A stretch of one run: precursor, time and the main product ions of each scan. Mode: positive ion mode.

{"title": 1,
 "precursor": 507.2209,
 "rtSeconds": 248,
 "mass": [110.0718, 120.0810, 123.0842, 136.0745, 137.0581, 147.0438, 161.0597, 162.0632, 163.0385, 179.1084, 180.0986, 195.0868, 211.1430, 226.0905, 247.1456, 255.0631, 267.1443, 268.1465, 275.1399, 309.1483, 310.1532, 313.1579, 327.1596, 329.1754, 345.1709, 347.1851, 350.1646, 394.2393, 395.1897, 400.1333, 470.1977, 504.2183, 505.1853, 505.2211, 505.2632, 505.3031],
 "I": [59, 55, 51, 46, 79, 166, 999, 101, 182, 183, 70, 61, 57, 47, 71, 64, 53, 49, 46, 101, 72, 67, 97, 142, 119, 128, 46, 55, 228, 47, 50, 70, 92, 145, 57, 65]}

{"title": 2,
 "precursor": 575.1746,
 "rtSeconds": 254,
 "mass": [120.0796, 135.0444, 140.0701, 145.0264, 163.0384, 164.0427, 195.0821, 197.1226, 202.1095, 218.0785, 221.0798, 222.0893, 226.0817, 231.1114, 255.0649, 291.0926, 325.1133, 337.0962, 393.1156, 402.1275, 530.1749, 555.2448, 557.2265, 572.2024, 572.2354, 572.2853, 573.2274, 575.1725],
 "I": [58, 164, 32, 122, 999, 110, 42, 49, 36, 58, 200, 49, 33, 30, 36, 30, 39, 36, 31, 30, 33, 36, 30, 45, 46, 69, 233, 75]}

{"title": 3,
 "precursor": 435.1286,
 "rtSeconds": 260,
 "mass": [81.0339, 119.0490, 120.0808, 137.0575, 147.0435, 148.0461, 151.0798, 152.1037, 169.0605, 175.0388, 176.0418, 177.0963, 193.0486, 193.0999, 194.0506, 197.0568, 197.1283, 201.0540, 201.0969, 215.0655, 215.0968, 225.0476, 229.0973, 230.0987, 243.0641, 244.0686, 251.0737, 257.0952, 258.1094, 274.1140, 275.1189, 302.1130, 370.1766, 432.1959, 433.2084],
 "I": [277, 170, 39, 42, 481, 93, 37, 75, 42, 999, 152, 39, 778, 40, 59, 77, 35, 215, 43, 125, 38, 51, 225, 43, 974, 143, 35, 81, 37, 56, 42, 96, 200, 46, 55]}

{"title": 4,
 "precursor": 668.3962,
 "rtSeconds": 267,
 "mass": [86.0972, 163.0389, 199.1795, 227.1742, 241.0805, 244.2017, 284.1219, 312.1187, 313.1195, 397.2079, 398.2106, 425.2023, 426.2067, 427.2112, 510.2930, 538.2881, 539.2905, 651.3690],
 "I": [284, 90, 76, 35, 53, 31, 68, 318, 68, 655, 158, 999, 269, 56, 76, 344, 109, 41]}

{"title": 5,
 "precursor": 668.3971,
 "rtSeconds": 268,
 "mass": [86.0973, 120.0805, 163.0378, 177.0556, 199.1832, 221.0901, 227.1711, 284.1213, 299.0864, 311.1630, 312.1210, 313.1195, 317.1036, 329.1749, 397.2102, 398.2133, 425.2014, 426.2023, 510.2869, 538.2847, 539.2903, 665.2738, 665.3202, 666.2094, 666.2982],
 "I": [245, 75, 251, 113, 90, 55, 66, 92, 67, 61, 408, 87, 52, 86, 689, 140, 999, 283, 96, 335, 214, 82, 96, 99, 102]}

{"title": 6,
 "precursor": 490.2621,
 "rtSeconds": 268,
 "mass": [85.0298, 136.0731, 147.0431, 148.0527, 149.0585, 161.0628, 163.0389, 173.0640, 185.0580, 194.0896, 195.0839, 213.0931, 219.1503, 235.1135, 237.1264, 250.1036, 251.1385, 255.1378, 265.1308, 293.1538, 297.0699, 307.1718, 308.1734, 309.1485, 311.1644, 312.1723, 327.1542, 329.1745, 330.1783, 442.1162, 487.1322, 488.1356, 488.1623, 490.2628],
 "I": [21, 30, 386, 19, 36, 34, 38, 21, 23, 83, 23, 20, 82, 30, 31, 23, 26, 24, 21, 76, 28, 121, 19, 38, 188, 22, 32, 604, 80, 21, 19, 27, 35, 999]}

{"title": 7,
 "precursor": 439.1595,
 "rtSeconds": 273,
 "mass": [117.0311, 120.0823, 135.0434, 145.0296, 163.0384, 164.0407],
 "I": [43, 30, 105, 136, 999, 107]}

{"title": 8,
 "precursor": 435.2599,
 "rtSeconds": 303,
 "mass": [116.0719, 151.1230, 152.1263, 179.1177, 207.1125, 208.1128, 292.2045, 335.1911, 336.1934, 435.2549],
 "I": [62, 337, 91, 75, 999, 54, 110, 366, 76, 57]}

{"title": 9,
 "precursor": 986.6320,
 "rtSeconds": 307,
 "mass": [116.0702, 136.0782, 163.0339, 984.4780, 986.6307],
 "I": [60, 50, 64, 51, 999]}

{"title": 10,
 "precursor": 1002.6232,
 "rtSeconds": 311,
 "mass": [152.1035, 277.1531, 310.2022, 360.2251, 384.2059, 390.2388, 408.1777, 489.3050, 490.3105, 572.3390, 590.3483, 591.3591, 671.4095, 672.4141, 689.4236, 690.4241, 758.4467, 760.4633, 761.4553, 825.5594, 871.5374, 873.5329, 874.5591, 889.5489, 999.4363, 1000.4207, 1002.6235],
 "I": [10, 10, 12, 11, 11, 28, 10, 36, 16, 32, 22, 15, 37, 15, 47, 17, 11, 90, 32, 13, 12, 20, 15, 10, 10, 13, 999]}

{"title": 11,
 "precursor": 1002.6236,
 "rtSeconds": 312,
 "mass": [152.1080, 163.0388, 199.1049, 277.1537, 408.1716, 489.3121, 504.2354, 671.3992, 760.4748, 873.5389, 999.3491, 1000.5026, 1002.6285],
 "I": [59, 58, 68, 56, 58, 75, 58, 53, 80, 84, 65, 53, 999]}

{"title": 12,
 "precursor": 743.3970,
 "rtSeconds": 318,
 "mass": [70.0670, 86.0942, 183.1486, 184.1545, 211.1438, 212.1504, 219.1353, 245.1206, 281.1487, 282.1536, 298.1754, 316.1863, 317.1912, 428.2161, 429.2232, 525.2723, 741.3396],
 "I": [139, 60, 656, 93, 469, 64, 115, 59, 846, 178, 75, 999, 178, 203, 95, 69, 68]}

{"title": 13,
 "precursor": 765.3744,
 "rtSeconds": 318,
 "mass": [163.0396, 211.1456, 632.3438, 678.3435, 747.3611, 762.3467, 763.3246, 763.3638, 765.3775],
 "I": [65, 61, 69, 112, 55, 63, 65, 70, 999]}

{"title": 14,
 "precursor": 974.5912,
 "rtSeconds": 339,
 "mass": [974.5878],
 "I": [999]}

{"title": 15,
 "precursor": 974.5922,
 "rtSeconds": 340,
 "mass": [861.4976, 974.5926],
 "I": [29, 999]}

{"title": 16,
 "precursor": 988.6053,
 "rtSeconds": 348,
 "mass": [875.5143, 988.6086],
 "I": [72, 999]}

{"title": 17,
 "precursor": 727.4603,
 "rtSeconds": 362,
 "mass": [72.0828, 157.1354, 171.1133, 185.1296, 201.1258, 245.1865, 267.1705, 285.1818, 295.1635, 296.1662, 313.1761, 314.1769, 316.2240, 366.2364, 384.2499, 385.2497, 394.2333, 395.2363, 412.2443, 413.2473, 414.2517, 483.2817, 484.2849, 485.2871, 596.3660],
 "I": [93, 95, 44, 103, 39, 56, 40, 59, 292, 70, 517, 108, 35, 57, 137, 35, 673, 172, 999, 305, 49, 908, 273, 45, 96]}

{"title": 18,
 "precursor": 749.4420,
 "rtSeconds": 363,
 "mass": [412.2295, 437.2731, 438.2816, 505.2557, 523.2700, 524.2733, 538.3254, 590.3537, 591.3622, 592.3310, 593.3339, 618.3470, 636.3594, 637.3632, 638.3647, 705.4079, 706.4069, 721.3823, 731.4377, 732.4417, 749.4427],
 "I": [6, 8, 7, 6, 20, 6, 6, 19, 10, 9, 6, 7, 125, 43, 7, 15, 6, 6, 9, 6, 999]}

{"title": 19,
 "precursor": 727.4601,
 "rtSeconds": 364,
 "mass": [72.0823, 74.0610, 157.1335, 201.1209, 245.1844, 285.1825, 295.1662, 296.1662, 313.1241, 313.1764, 314.1803, 316.2213, 366.2353, 384.2534, 394.2321, 395.2371, 412.2452, 413.2473, 483.2816, 484.2823, 485.2859, 596.3651, 597.3637],
 "I": [158, 68, 64, 48, 75, 80, 329, 125, 53, 716, 150, 61, 66, 154, 800, 146, 999, 319, 610, 348, 61, 97, 57]}

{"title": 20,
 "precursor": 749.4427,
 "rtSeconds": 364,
 "mass": [195.0933, 523.2808, 590.3544, 618.3442, 636.3596, 637.3533, 749.4430],
 "I": [29, 47, 40, 30, 197, 68, 999]}

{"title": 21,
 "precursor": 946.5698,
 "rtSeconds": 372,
 "mass": [832.4837, 946.5670],
 "I": [76, 999]}

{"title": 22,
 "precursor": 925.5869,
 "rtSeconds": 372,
 "mass": [168.1010, 173.1300, 196.0949, 201.1246, 245.1855, 272.1560, 281.1840, 282.1839, 309.1803, 310.1843, 385.2417, 408.2498, 409.2499, 491.2871, 492.2885, 493.2899, 509.2964, 510.3018, 590.3544, 591.3582, 593.3647, 608.3665, 609.3677, 679.4010, 680.4046, 681.4092, 792.4891, 793.4805],
 "I": [52, 85, 113, 118, 94, 150, 207, 73, 759, 189, 46, 474, 89, 999, 288, 57, 554, 182, 987, 396, 46, 220, 105, 824, 258, 80, 185, 79]}

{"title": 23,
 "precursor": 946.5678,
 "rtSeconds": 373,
 "mass": [310.2098, 393.2512, 534.3345, 832.4676, 946.5688],
 "I": [66, 96, 53, 72, 999]}

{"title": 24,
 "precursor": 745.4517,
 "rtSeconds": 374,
 "mass": [745.3527, 745.4459],
 "I": [43, 999]}

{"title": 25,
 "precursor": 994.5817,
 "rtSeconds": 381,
 "mass": [185.1312, 195.0861, 211.1506, 227.1776, 295.1600, 313.1769, 394.2339, 395.2388, 399.2274, 412.2434, 413.2444, 483.2827, 484.2845, 485.2835, 512.3070, 513.3135, 583.3464, 584.3481, 596.3670, 597.3682, 709.4437, 709.4782, 710.4467],
 "I": [46, 44, 45, 59, 46, 127, 206, 63, 104, 499, 112, 999, 271, 53, 257, 59, 155, 69, 435, 194, 101, 77, 50]}

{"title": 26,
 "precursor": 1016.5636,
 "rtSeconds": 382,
 "mass": [293.1467, 505.3167, 1016.5612],
 "I": [57, 54, 999]}

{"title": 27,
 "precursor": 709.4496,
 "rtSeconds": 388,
 "mass": [72.0813, 157.1345, 171.1114, 183.1153, 184.1313, 185.1322, 295.1646, 296.1667, 394.2355, 395.2373, 465.2733, 466.2743],
 "I": [86, 125, 58, 169, 52, 64, 939, 152, 999, 192, 573, 135]}

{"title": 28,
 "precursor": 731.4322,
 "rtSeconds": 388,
 "mass": [437.2808, 505.2685, 572.3396, 618.3511, 619.3515, 731.4306],
 "I": [33, 76, 48, 197, 87, 999]}

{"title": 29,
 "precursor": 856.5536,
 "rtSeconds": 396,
 "mass": [86.0967, 155.0829, 198.1494, 199.1797, 227.1785, 283.2354, 311.2337, 312.2357, 320.1606, 424.3165, 425.3212, 433.2477, 537.3968],
 "I": [113, 104, 119, 53, 77, 57, 999, 156, 520, 723, 198, 116, 207]}

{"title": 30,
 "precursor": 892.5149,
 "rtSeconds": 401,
 "mass": [745.4468, 892.5130],
 "I": [111, 999]}

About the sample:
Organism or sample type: Coffea arabica
Acquired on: maXis
Preparation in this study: Solid coffee extracted in ethanol-water 19:1, brewed coffee in ethanol-water 9:1 (FoodOmics protocol); sulfadimethoxine internal standard; C18 reverse-phase UHPLC, Bruker maXis Impact HD, ESI positive, MS/MS.
Coffee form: ground
Method: C18 reverse phase UHPLC, maXis Impact HD, ESI positive
Material: brewed liquid coffee
Extract: ethanol-water (9:1)
Latitude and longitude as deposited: 32.87 N, 117.23 W
Dataset: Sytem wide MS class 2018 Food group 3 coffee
